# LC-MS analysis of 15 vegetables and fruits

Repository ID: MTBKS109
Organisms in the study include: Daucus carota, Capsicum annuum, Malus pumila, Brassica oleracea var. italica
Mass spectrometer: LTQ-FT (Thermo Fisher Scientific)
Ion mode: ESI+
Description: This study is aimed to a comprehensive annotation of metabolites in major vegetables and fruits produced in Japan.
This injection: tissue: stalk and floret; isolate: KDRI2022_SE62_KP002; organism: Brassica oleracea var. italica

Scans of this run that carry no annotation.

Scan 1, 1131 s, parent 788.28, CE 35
BEGIN PEAKS
- 264.64 | 22
- 276.92 | 16
- 295.02 | 100
- 295.92 | 20
- 325.02 | 59
- 326.06 | 18
- 342.84 | 15
- 420.81 | 19
- 427.20 | 39
- 428.10 | 37
- 456.56 | 20
- 457.85 | 43
- 465.11 | 19
- 507.04 | 18
- 535.24 | 17
- 588.83 | 14
- 597.53 | 14
- 608.14 | 30
- 609.28 | 19
- 656.72 | 12
- 660.01 | 17
- 673.55 | 14
END PEAKS

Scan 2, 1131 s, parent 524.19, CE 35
BEGIN PEAKS
- 164.93 | 16
- 181.99 | 100
- 247.97 | 1
- 302.14 | 2
- 323.13 | 1
- 343.30 | 1
- 350.02 | 1
- 358.10 | 1
- 361.31 | 2
- 390.30 | 1
- 394.98 | 4
- 415.97 | 1
- 426.19 | 2
- 449.29 | 1
- 468.98 | 2
- 506.14 | 4
END PEAKS

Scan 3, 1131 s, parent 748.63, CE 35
BEGIN PEAKS
- 285.81 | 33
- 288.12 | 28
- 423.41 | 20
- 531.00 | 60
- 555.94 | 100
- 563.36 | 32
- 611.23 | 23
- 613.71 | 24
- 618.40 | 28
- 629.53 | 22
- 635.93 | 22
- 649.93 | 22
END PEAKS

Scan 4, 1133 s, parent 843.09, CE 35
BEGIN PEAKS
- 645.51 | 21
- 650.72 | 100
- 822.82 | 55
END PEAKS

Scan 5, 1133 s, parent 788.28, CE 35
BEGIN PEAKS
- 246.98 | 9
- 259.16 | 14
- 265.03 | 19
- 265.83 | 9
- 277.63 | 7
- 295.10 | 24
- 295.85 | 28
- 312.56 | 12
- 323.21 | 9
- 324.76 | 100
- 325.78 | 24
- 343.31 | 19
- 426.71 | 24
- 427.89 | 38
- 446.98 | 7
- 457.06 | 9
- 458.09 | 9
- 590.38 | 8
- 596.57 | 17
- 600.12 | 7
- 607.77 | 27
- 770.56 | 9
END PEAKS

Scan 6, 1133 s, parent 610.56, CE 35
BEGIN PEAKS
- 199.13 | 47
- 285.09 | 94
- 327.02 | 28
- 354.58 | 52
- 356.10 | 31
- 362.10 | 66
- 384.80 | 69
- 391.92 | 65
- 409.92 | 46
- 424.02 | 40
- 480.92 | 91
- 494.10 | 65
- 496.45 | 75
- 526.97 | 52
- 547.20 | 78
- 549.71 | 84
- 563.49 | 100
- 565.21 | 47
- 592.17 | 92
- 593.29 | 60
- 594.17 | 69
END PEAKS

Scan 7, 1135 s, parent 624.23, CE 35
BEGIN PEAKS
- 231.01 | 7
- 264.99 | 23
- 295.02 | 6
- 306.85 | 6
- 324.74 | 32
- 342.87 | 17
- 369.36 | 5
- 380.23 | 5
- 420.72 | 10
- 426.69 | 66
- 432.22 | 6
- 444.67 | 11
- 457.16 | 31
- 463.23 | 7
- 475.07 | 17
- 494.95 | 15
- 561.64 | 4
- 580.50 | 6
- 587.90 | 18
- 588.88 | 100
- 606.03 | 77
- 606.82 | 83
END PEAKS

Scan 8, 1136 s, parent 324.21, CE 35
BEGIN PEAKS
- 212.08 | 3
- 268.14 | 100
END PEAKS

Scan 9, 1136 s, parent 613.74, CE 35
BEGIN PEAKS
- 327.41 | 7
- 330.06 | 8
- 338.66 | 2
- 355.10 | 77
- 356.20 | 6
- 421.22 | 10
- 430.89 | 6
- 432.29 | 7
- 432.97 | 10
- 466.04 | 3
- 484.14 | 100
- 485.41 | 3
- 570.50 | 3
- 594.49 | 3
- 595.26 | 19
- 596.17 | 14
END PEAKS

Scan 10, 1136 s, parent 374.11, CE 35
BEGIN PEAKS
- 124.26 | 2
- 138.04 | 1
- 147.01 | 3
- 148.05 | 1
- 164.90 | 14
- 181.96 | 100
- 183.05 | 6
- 225.23 | 1
- 244.89 | 6
- 258.40 | 2
- 266.27 | 1
- 267.83 | 1
- 309.65 | 3
- 312.11 | 2
- 328.02 | 6
- 332.97 | 2
- 338.01 | 5
- 341.63 | 2
- 346.14 | 2
- 356.12 | 20
- 357.17 | 2
- 358.11 | 3
END PEAKS

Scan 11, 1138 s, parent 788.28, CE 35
BEGIN PEAKS
- 241.18 | 8
- 247.01 | 5
- 258.47 | 4
- 259.10 | 11
- 264.97 | 19
- 276.77 | 4
- 294.94 | 75
- 324.81 | 100
- 342.88 | 3
- 344.08 | 2
- 390.87 | 2
- 426.82 | 28
- 456.23 | 11
- 456.91 | 22
- 475.07 | 6
- 506.10 | 2
- 607.83 | 4
- 657.61 | 3
- 718.18 | 3
- 723.93 | 4
- 741.81 | 3
- 770.06 | 4
END PEAKS

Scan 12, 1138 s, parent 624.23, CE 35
BEGIN PEAKS
- 182.38 | 5
- 241.07 | 5
- 312.93 | 15
- 324.62 | 58
- 343.00 | 26
- 395.00 | 18
- 415.38 | 10
- 426.83 | 100
- 444.86 | 8
- 449.86 | 9
- 456.67 | 32
- 461.81 | 22
- 474.79 | 19
- 482.12 | 7
- 493.84 | 6
- 526.06 | 8
- 560.18 | 6
- 570.37 | 6
- 588.85 | 77
- 603.87 | 5
- 606.28 | 70
- 606.88 | 75
END PEAKS

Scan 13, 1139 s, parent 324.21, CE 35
BEGIN PEAKS
- 212.08 | 3
- 268.11 | 100
- 315.15 | 1
END PEAKS

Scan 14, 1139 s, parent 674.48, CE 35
BEGIN PEAKS
- 300.68 | 52
- 369.06 | 21
- 395.02 | 79
- 484.25 | 38
- 492.95 | 100
- 500.35 | 16
- 513.14 | 32
- 541.20 | 42
- 570.99 | 63
- 573.75 | 74
- 577.20 | 95
- 578.86 | 59
- 596.13 | 51
- 610.20 | 43
- 629.07 | 24
- 653.60 | 81
- 654.22 | 62
END PEAKS

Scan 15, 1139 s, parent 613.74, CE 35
BEGIN PEAKS
- 211.15 | 2
- 355.08 | 51
- 356.06 | 10
- 421.36 | 5
- 437.93 | 4
- 449.17 | 3
- 451.28 | 9
- 463.19 | 3
- 466.30 | 4
- 480.03 | 5
- 482.36 | 3
- 484.19 | 100
- 485.03 | 4
- 500.01 | 6
- 538.18 | 15
- 550.33 | 7
- 569.38 | 9
- 578.04 | 4
- 593.07 | 4
- 593.82 | 4
- 595.30 | 22
- 596.39 | 10
END PEAKS

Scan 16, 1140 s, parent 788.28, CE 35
BEGIN PEAKS
- 223.11 | 4
- 240.50 | 7
- 258.73 | 28
- 265.06 | 38
- 276.82 | 15
- 294.45 | 28
- 295.07 | 100
- 312.76 | 22
- 324.30 | 35
- 324.97 | 88
- 342.39 | 12
- 408.55 | 6
- 426.61 | 40
- 427.35 | 7
- 455.81 | 5
- 456.48 | 25
- 457.09 | 28
- 588.57 | 7
- 589.26 | 9
- 606.89 | 7
- 608.23 | 12
- 661.88 | 6
END PEAKS

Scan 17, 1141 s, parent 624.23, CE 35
BEGIN PEAKS
- 210.77 | 5
- 229.16 | 12
- 259.18 | 5
- 265.02 | 7
- 295.04 | 27
- 325.04 | 23
- 342.58 | 17
- 408.49 | 3
- 422.30 | 7
- 424.79 | 4
- 426.73 | 23
- 443.02 | 5
- 444.24 | 4
- 456.10 | 31
- 456.86 | 21
- 474.73 | 17
- 517.03 | 5
- 518.96 | 4
- 560.17 | 8
- 588.71 | 100
- 604.25 | 9
- 606.81 | 85
END PEAKS

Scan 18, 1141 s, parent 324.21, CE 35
BEGIN PEAKS
- 212.13 | 3
- 268.13 | 100
- 315.17 | 1
END PEAKS

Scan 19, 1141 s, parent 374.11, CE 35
BEGIN PEAKS
- 119.02 | 2
- 135.96 | 9
- 165.02 | 12
- 182.04 | 100
- 183.04 | 7
- 241.90 | 2
- 244.93 | 6
- 266.31 | 1
- 267.21 | 1
- 274.25 | 1
- 284.03 | 1
- 286.31 | 2
- 311.99 | 3
- 325.23 | 1
- 327.90 | 3
- 329.06 | 3
- 329.98 | 4
- 338.09 | 2
- 346.02 | 1
- 355.98 | 17
- 357.01 | 5
- 364.78 | 2
END PEAKS

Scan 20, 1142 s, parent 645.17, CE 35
BEGIN PEAKS
- 279.09 | 5
- 329.86 | 2
- 345.01 | 3
- 387.02 | 64
- 399.97 | 2
- 441.16 | 4
- 450.98 | 3
- 451.95 | 3
- 463.07 | 2
- 469.22 | 7
- 483.05 | 9
- 498.17 | 9
- 513.16 | 24
- 514.20 | 2
- 516.12 | 100
- 547.23 | 3
- 555.25 | 11
- 570.09 | 5
- 573.30 | 3
- 585.13 | 17
- 585.97 | 2
- 627.24 | 28
END PEAKS

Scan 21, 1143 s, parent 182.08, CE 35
BEGIN PEAKS
- 135.98 | 25
- 164.97 | 100
END PEAKS

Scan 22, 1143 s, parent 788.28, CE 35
BEGIN PEAKS
- 211.08 | 4
- 228.97 | 6
- 240.99 | 5
- 247.02 | 3
- 259.08 | 11
- 264.99 | 40
- 277.02 | 6
- 294.45 | 16
- 295.07 | 100
- 312.74 | 5
- 324.78 | 66
- 342.81 | 14
- 390.68 | 6
- 426.58 | 19
- 427.25 | 7
- 438.24 | 3
- 456.84 | 29
- 474.70 | 11
- 524.18 | 6
- 588.50 | 12
- 589.20 | 3
- 753.00 | 5
END PEAKS

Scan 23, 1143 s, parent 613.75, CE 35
BEGIN PEAKS
- 268.11 | 2
- 269.17 | 8
- 300.14 | 2
- 337.19 | 8
- 355.05 | 52
- 356.16 | 11
- 401.26 | 17
- 419.17 | 5
- 431.96 | 5
- 469.34 | 2
- 470.98 | 8
- 484.05 | 100
- 485.17 | 12
- 507.97 | 3
- 516.04 | 4
- 538.38 | 8
- 551.04 | 9
- 566.12 | 7
- 570.32 | 3
- 582.92 | 3
- 586.24 | 2
- 595.19 | 20
END PEAKS

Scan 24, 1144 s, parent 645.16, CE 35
BEGIN PEAKS
- 181.99 | 4
- 183.00 | 1
- 384.81 | 1
- 387.14 | 76
- 441.15 | 9
- 482.78 | 3
- 488.93 | 3
- 498.09 | 18
- 513.14 | 22
- 516.05 | 100
- 516.68 | 3
- 555.04 | 19
- 570.13 | 3
- 581.12 | 3
- 585.28 | 27
- 586.34 | 2
- 607.14 | 3
- 627.05 | 43
- 627.88 | 3
END PEAKS

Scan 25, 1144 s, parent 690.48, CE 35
BEGIN PEAKS
- 324.89 | 36
- 422.22 | 33
- 461.33 | 16
- 481.98 | 55
- 512.99 | 40
- 515.80 | 100
- 529.12 | 16
- 544.05 | 45
- 560.87 | 25
- 584.61 | 50
- 591.66 | 42
- 673.02 | 25
END PEAKS

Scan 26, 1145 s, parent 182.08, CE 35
BEGIN PEAKS
- 135.93 | 25
- 164.91 | 100
END PEAKS

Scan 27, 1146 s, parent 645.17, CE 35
BEGIN PEAKS
- 243.22 | 1
- 277.12 | 4
- 344.21 | 4
- 349.14 | 3
- 387.15 | 91
- 422.76 | 3
- 441.09 | 3
- 446.33 | 4
- 479.74 | 2
- 483.14 | 7
- 484.08 | 2
- 498.26 | 12
- 513.18 | 30
- 516.09 | 100
- 525.03 | 2
- 547.06 | 4
- 555.28 | 9
- 556.57 | 3
- 585.18 | 53
- 586.39 | 1
- 624.94 | 1
- 627.11 | 26
END PEAKS

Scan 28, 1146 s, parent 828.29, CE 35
BEGIN PEAKS
- 254.95 | 17
- 265.08 | 38
- 267.32 | 12
- 278.43 | 12
- 303.93 | 20
- 323.00 | 54
- 402.84 | 10
- 438.89 | 63
- 488.21 | 38
- 545.94 | 41
- 628.95 | 16
- 647.00 | 40
- 660.23 | 54
- 678.27 | 57
- 699.32 | 38
- 729.22 | 32
- 791.55 | 7
- 810.02 | 100
END PEAKS

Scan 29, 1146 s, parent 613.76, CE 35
BEGIN PEAKS
- 268.93 | 3
- 313.20 | 2
- 355.16 | 70
- 356.30 | 5
- 420.05 | 3
- 421.94 | 4
- 432.26 | 12
- 479.25 | 4
- 484.10 | 100
- 485.29 | 9
- 515.02 | 13
- 566.89 | 5
- 568.97 | 4
- 595.41 | 37
END PEAKS

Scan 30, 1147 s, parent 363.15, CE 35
BEGIN PEAKS
- 135.90 | 5
- 147.85 | 3
- 165.02 | 10
- 181.93 | 100
- 188.13 | 1
- 216.09 | 1
- 223.13 | 5
- 233.95 | 7
- 243.74 | 1
- 256.96 | 2
- 272.97 | 8
- 274.11 | 1
- 299.09 | 1
- 300.93 | 1
- 302.94 | 4
- 304.45 | 3
- 315.23 | 2
- 317.19 | 8
- 318.98 | 1
- 343.11 | 3
- 345.07 | 24
- 345.89 | 5
END PEAKS

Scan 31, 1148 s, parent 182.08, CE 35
BEGIN PEAKS
- 135.94 | 24
- 164.92 | 100
END PEAKS

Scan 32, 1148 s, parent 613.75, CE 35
BEGIN PEAKS
- 322.68 | 4
- 327.23 | 8
- 346.07 | 8
- 352.19 | 4
- 355.23 | 52
- 356.50 | 11
- 386.88 | 5
- 414.20 | 6
- 432.27 | 4
- 433.26 | 5
- 474.31 | 4
- 482.10 | 5
- 484.08 | 100
- 485.04 | 13
- 490.33 | 3
- 491.29 | 14
- 508.42 | 6
- 523.30 | 5
- 539.11 | 5
- 566.09 | 8
- 595.16 | 12
- 596.26 | 16
END PEAKS

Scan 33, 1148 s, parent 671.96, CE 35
BEGIN PEAKS
- 240.36 | 9
- 306.77 | 6
- 372.53 | 3
- 386.95 | 6
- 479.41 | 4
- 480.21 | 8
- 481.19 | 100
- 482.00 | 23
- 526.41 | 4
- 542.43 | 13
- 560.24 | 3
- 574.19 | 16
- 635.53 | 4
END PEAKS

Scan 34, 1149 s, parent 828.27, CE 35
BEGIN PEAKS
- 236.89 | 4
- 264.98 | 11
- 324.80 | 4
- 346.89 | 8
- 402.76 | 7
- 470.18 | 9
- 480.38 | 23
- 486.83 | 12
- 663.30 | 4
- 678.02 | 100
- 724.00 | 8
- 740.66 | 13
- 766.84 | 8
- 810.06 | 16
END PEAKS

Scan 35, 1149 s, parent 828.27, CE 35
BEGIN PEAKS
- 255.34 | 20
- 284.86 | 52
- 286.88 | 25
- 288.86 | 42
- 307.13 | 100
- 309.15 | 63
- 314.22 | 42
- 325.12 | 54
- 327.04 | 29
- 342.66 | 21
- 364.77 | 67
- 475.09 | 10
- 516.91 | 42
- 540.81 | 32
- 637.77 | 17
- 649.07 | 39
- 656.05 | 16
- 660.23 | 39
- 678.19 | 45
- 681.38 | 21
- 755.49 | 37
- 811.91 | 56
END PEAKS

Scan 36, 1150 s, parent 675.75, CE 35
BEGIN PEAKS
- 291.27 | 23
- 457.99 | 20
- 466.00 | 49
- 485.72 | 100
- 494.04 | 43
- 495.08 | 32
- 500.95 | 12
- 507.88 | 20
- 513.28 | 37
- 545.82 | 23
- 578.09 | 36
- 657.36 | 55
- 658.03 | 24
END PEAKS

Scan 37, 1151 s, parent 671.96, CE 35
BEGIN PEAKS
- 286.14 | 14
- 329.17 | 10
- 348.72 | 55
- 369.06 | 8
- 387.38 | 60
- 443.41 | 31
- 467.86 | 17
- 481.09 | 100
- 482.33 | 67
- 491.23 | 17
- 524.94 | 12
- 531.32 | 18
- 540.98 | 30
- 542.17 | 22
- 557.86 | 25
- 574.07 | 18
- 579.55 | 18
- 591.50 | 17
- 607.16 | 19
- 627.94 | 13
- 635.40 | 13
- 653.42 | 22
END PEAKS

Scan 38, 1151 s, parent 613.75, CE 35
BEGIN PEAKS
- 355.12 | 78
- 355.97 | 23
- 390.20 | 6
- 433.17 | 6
- 439.85 | 3
- 462.25 | 7
- 467.21 | 4
- 484.21 | 100
- 497.23 | 3
- 515.01 | 5
- 515.81 | 7
- 521.02 | 6
- 553.35 | 5
- 586.19 | 10
- 593.04 | 3
- 594.69 | 23
- 595.50 | 8
- 596.31 | 9
- 597.32 | 7
END PEAKS

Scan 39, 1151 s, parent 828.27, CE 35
BEGIN PEAKS
- 255.14 | 10
- 315.82 | 12
- 323.14 | 24
- 365.20 | 39
- 382.74 | 29
- 415.05 | 14
- 425.30 | 17
- 488.25 | 18
- 575.04 | 10
- 645.80 | 12
- 646.70 | 10
- 654.42 | 14
- 660.57 | 17
- 665.03 | 14
- 678.47 | 62
- 694.95 | 28
- 699.27 | 18
- 730.05 | 16
- 791.45 | 9
- 808.08 | 9
- 809.72 | 100
- 810.34 | 14
END PEAKS

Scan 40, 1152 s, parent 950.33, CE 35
BEGIN PEAKS
- 295.32 | 11
- 324.94 | 100
- 342.85 | 14
- 426.50 | 5
- 456.96 | 23
- 486.99 | 6
- 589.04 | 16
- 769.07 | 13
- 835.84 | 10
- 851.59 | 11
END PEAKS

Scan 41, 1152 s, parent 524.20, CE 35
BEGIN PEAKS
- 164.95 | 12
- 181.99 | 100
- 344.09 | 4
- 394.90 | 1
- 492.13 | 2
- 505.99 | 4
END PEAKS

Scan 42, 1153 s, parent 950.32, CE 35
BEGIN PEAKS
- 295.29 | 39
- 324.77 | 32
- 325.42 | 58
- 456.84 | 62
- 474.71 | 21
- 486.94 | 100
- 504.68 | 16
- 618.64 | 16
- 685.55 | 12
- 750.37 | 29
END PEAKS

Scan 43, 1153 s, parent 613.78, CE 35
BEGIN PEAKS
- 176.15 | 7
- 332.74 | 9
- 337.09 | 7
- 355.07 | 59
- 389.22 | 3
- 391.20 | 4
- 404.30 | 4
- 432.33 | 11
- 459.73 | 9
- 466.21 | 12
- 467.15 | 5
- 484.03 | 100
- 485.06 | 14
- 503.42 | 20
- 514.86 | 3
- 551.18 | 4
- 552.95 | 16
- 566.84 | 4
- 568.78 | 8
- 595.03 | 23
- 596.33 | 8
- 597.25 | 5
END PEAKS

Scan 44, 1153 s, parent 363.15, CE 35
BEGIN PEAKS
- 135.91 | 2
- 147.81 | 2
- 164.18 | 1
- 165.05 | 6
- 182.03 | 100
- 183.08 | 2
- 205.01 | 2
- 215.84 | 2
- 223.23 | 2
- 259.53 | 3
- 272.93 | 4
- 289.14 | 1
- 299.23 | 2
- 301.23 | 1
- 315.02 | 2
- 315.99 | 2
- 317.24 | 3
- 326.94 | 2
- 330.79 | 1
- 333.07 | 2
- 345.07 | 19
- 354.13 | 1
END PEAKS

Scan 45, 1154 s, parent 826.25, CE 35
BEGIN PEAKS
- 247.49 | 23
- 264.76 | 17
- 304.91 | 18
- 388.94 | 9
- 425.42 | 20
- 439.20 | 8
- 610.83 | 7
- 637.78 | 11
- 678.26 | 100
- 693.62 | 16
END PEAKS

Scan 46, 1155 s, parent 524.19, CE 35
BEGIN PEAKS
- 164.95 | 7
- 181.99 | 100
- 290.04 | 1
- 325.03 | 2
- 395.01 | 1
- 401.10 | 1
- 460.37 | 1
- 505.38 | 2
END PEAKS

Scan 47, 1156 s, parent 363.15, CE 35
BEGIN PEAKS
- 122.99 | 2
- 135.94 | 5
- 148.00 | 2
- 164.99 | 8
- 181.96 | 100
- 204.95 | 1
- 214.92 | 1
- 223.16 | 3
- 234.11 | 3
- 257.16 | 1
- 273.11 | 1
- 274.22 | 1
- 298.89 | 1
- 301.96 | 2
- 315.01 | 2
- 317.21 | 5
- 327.19 | 2
- 345.02 | 17
END PEAKS

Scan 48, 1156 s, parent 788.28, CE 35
BEGIN PEAKS
- 259.80 | 9
- 264.63 | 14
- 277.21 | 6
- 294.79 | 100
- 295.96 | 20
- 312.71 | 8
- 324.91 | 32
- 326.01 | 11
- 342.56 | 10
- 391.92 | 9
- 426.99 | 18
- 427.78 | 13
- 456.86 | 23
- 457.97 | 13
- 486.80 | 5
- 554.11 | 8
- 566.98 | 8
- 590.26 | 29
- 611.58 | 17
- 630.37 | 6
- 751.01 | 5
- 771.38 | 5
END PEAKS

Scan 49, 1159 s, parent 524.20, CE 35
BEGIN PEAKS
- 146.96 | 2
- 165.05 | 11
- 182.01 | 100
- 187.03 | 1
- 343.14 | 1
- 362.12 | 2
- 395.07 | 1
- 460.01 | 1
- 493.81 | 1
- 506.03 | 1
END PEAKS

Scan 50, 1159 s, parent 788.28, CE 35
BEGIN PEAKS
- 223.94 | 18
- 240.82 | 14
- 258.92 | 24
- 265.10 | 14
- 276.81 | 11
- 277.88 | 8
- 294.95 | 94
- 296.12 | 25
- 308.14 | 15
- 313.82 | 14
- 324.74 | 100
- 325.63 | 41
- 396.93 | 7
- 426.80 | 42
- 427.99 | 12
- 457.75 | 31
- 492.22 | 10
- 525.18 | 8
- 589.86 | 29
- 607.92 | 28
- 657.34 | 19
- 770.97 | 9
END PEAKS

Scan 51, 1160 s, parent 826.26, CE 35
BEGIN PEAKS
- 258.95 | 4
- 292.10 | 12
- 305.15 | 22
- 327.91 | 2
- 340.80 | 10
- 346.84 | 9
- 382.38 | 10
- 417.98 | 4
- 445.33 | 8
- 478.17 | 4
- 478.83 | 4
- 486.14 | 100
- 563.20 | 5
- 644.04 | 4
- 729.82 | 3
- 778.11 | 13
- 790.26 | 13
- 808.13 | 34
END PEAKS

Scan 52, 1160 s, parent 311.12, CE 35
BEGIN PEAKS
- 90.93 | 1
- 129.90 | 2
- 133.29 | 2
- 135.93 | 7
- 147.96 | 1
- 175.10 | 2
- 182.00 | 100
- 207.90 | 2
- 223.04 | 1
- 226.56 | 2
- 246.76 | 3
- 264.94 | 4
- 268.06 | 1
- 269.11 | 1
- 270.01 | 7
- 275.06 | 3
- 276.14 | 4
- 279.29 | 1
- 283.14 | 2
- 293.11 | 19
- 295.04 | 2
- 302.35 | 3
END PEAKS

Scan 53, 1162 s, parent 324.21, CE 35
BEGIN PEAKS
- 212.00 | 4
- 268.14 | 100
- 306.00 | 1
END PEAKS

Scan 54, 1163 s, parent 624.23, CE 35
BEGIN PEAKS
- 181.91 | 52
- 246.95 | 10
- 262.10 | 7
- 262.96 | 7
- 265.08 | 8
- 324.69 | 19
- 342.75 | 70
- 352.15 | 10
- 393.39 | 33
- 426.72 | 74
- 442.74 | 85
- 444.84 | 35
- 456.77 | 96
- 457.44 | 10
- 466.91 | 8
- 474.85 | 67
- 495.01 | 26
- 580.17 | 8
- 588.38 | 100
- 589.26 | 54
- 606.41 | 65
- 607.06 | 26
END PEAKS

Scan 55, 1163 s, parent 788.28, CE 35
BEGIN PEAKS
- 223.06 | 8
- 229.16 | 7
- 258.80 | 36
- 259.85 | 13
- 264.94 | 20
- 266.09 | 21
- 276.92 | 28
- 295.06 | 100
- 295.93 | 37
- 325.42 | 46
- 326.27 | 9
- 342.73 | 8
- 344.00 | 17
- 426.77 | 27
- 427.92 | 16
- 457.23 | 17
- 457.98 | 15
- 475.58 | 16
- 530.13 | 10
- 590.02 | 7
- 595.78 | 16
- 672.90 | 11
END PEAKS

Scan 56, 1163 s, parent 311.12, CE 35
BEGIN PEAKS
- 130.02 | 2
- 136.05 | 8
- 147.83 | 2
- 149.22 | 2
- 182.02 | 100
- 208.04 | 2
- 246.29 | 1
- 253.92 | 2
- 255.18 | 2
- 264.83 | 3
- 269.92 | 6
- 276.01 | 3
- 283.30 | 2
- 292.07 | 3
- 293.16 | 17
- 294.15 | 7
- 307.49 | 1
END PEAKS

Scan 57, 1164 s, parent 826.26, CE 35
BEGIN PEAKS
- 240.90 | 7
- 258.79 | 9
- 286.50 | 9
- 305.05 | 100
- 323.05 | 23
- 332.66 | 7
- 357.84 | 11
- 382.29 | 14
- 415.09 | 8
- 424.19 | 23
- 444.99 | 13
- 451.03 | 36
- 468.20 | 26
- 479.33 | 15
- 482.00 | 17
- 486.10 | 44
- 503.99 | 11
- 601.21 | 30
- 705.92 | 13
- 727.88 | 16
- 781.62 | 13
- 808.11 | 87
END PEAKS

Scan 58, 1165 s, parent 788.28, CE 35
BEGIN PEAKS
- 229.09 | 4
- 241.00 | 15
- 246.96 | 6
- 258.97 | 15
- 264.92 | 27
- 276.98 | 5
- 294.87 | 100
- 313.10 | 2
- 324.29 | 5
- 324.94 | 46
- 342.86 | 7
- 390.87 | 3
- 426.79 | 30
- 443.03 | 3
- 456.25 | 6
- 456.94 | 12
- 475.06 | 4
- 476.05 | 2
- 607.98 | 7
- 613.76 | 3
- 670.68 | 2
- 770.19 | 8
END PEAKS

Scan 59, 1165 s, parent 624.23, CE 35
BEGIN PEAKS
- 264.98 | 17
- 294.81 | 24
- 324.26 | 18
- 330.19 | 8
- 342.75 | 40
- 362.84 | 6
- 425.08 | 10
- 426.67 | 26
- 442.84 | 50
- 445.09 | 4
- 449.88 | 23
- 457.01 | 82
- 474.76 | 15
- 533.26 | 10
- 543.98 | 4
- 551.86 | 6
- 583.98 | 5
- 588.29 | 84
- 588.89 | 100
- 606.09 | 34
- 606.85 | 76
- 608.36 | 11
END PEAKS

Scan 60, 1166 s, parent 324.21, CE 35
BEGIN PEAKS
- 212.04 | 3
- 268.14 | 100
- 306.00 | 1
END PEAKS

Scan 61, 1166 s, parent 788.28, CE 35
BEGIN PEAKS
- 240.97 | 10
- 248.17 | 34
- 265.20 | 63
- 266.11 | 15
- 271.09 | 9
- 277.06 | 14
- 294.96 | 86
- 295.95 | 71
- 323.40 | 8
- 324.77 | 100
- 343.31 | 13
- 426.04 | 12
- 427.87 | 34
- 456.69 | 33
- 457.87 | 83
- 474.98 | 21
- 479.20 | 18
- 507.28 | 24
- 524.03 | 10
- 669.47 | 20
- 710.18 | 7
- 771.16 | 13
END PEAKS

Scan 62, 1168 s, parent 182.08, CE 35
BEGIN PEAKS
- 135.94 | 25
- 164.93 | 100
END PEAKS

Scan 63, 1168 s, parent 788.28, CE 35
BEGIN PEAKS
- 223.10 | 4
- 229.00 | 6
- 241.07 | 7
- 246.75 | 16
- 258.78 | 15
- 265.03 | 24
- 277.01 | 7
- 294.97 | 100
- 324.82 | 77
- 342.07 | 4
- 342.88 | 9
- 390.95 | 9
- 425.92 | 7
- 426.90 | 28
- 444.82 | 5
- 456.82 | 37
- 588.89 | 4
- 606.63 | 6
- 607.97 | 8
- 614.35 | 4
- 656.20 | 6
- 708.43 | 4
END PEAKS
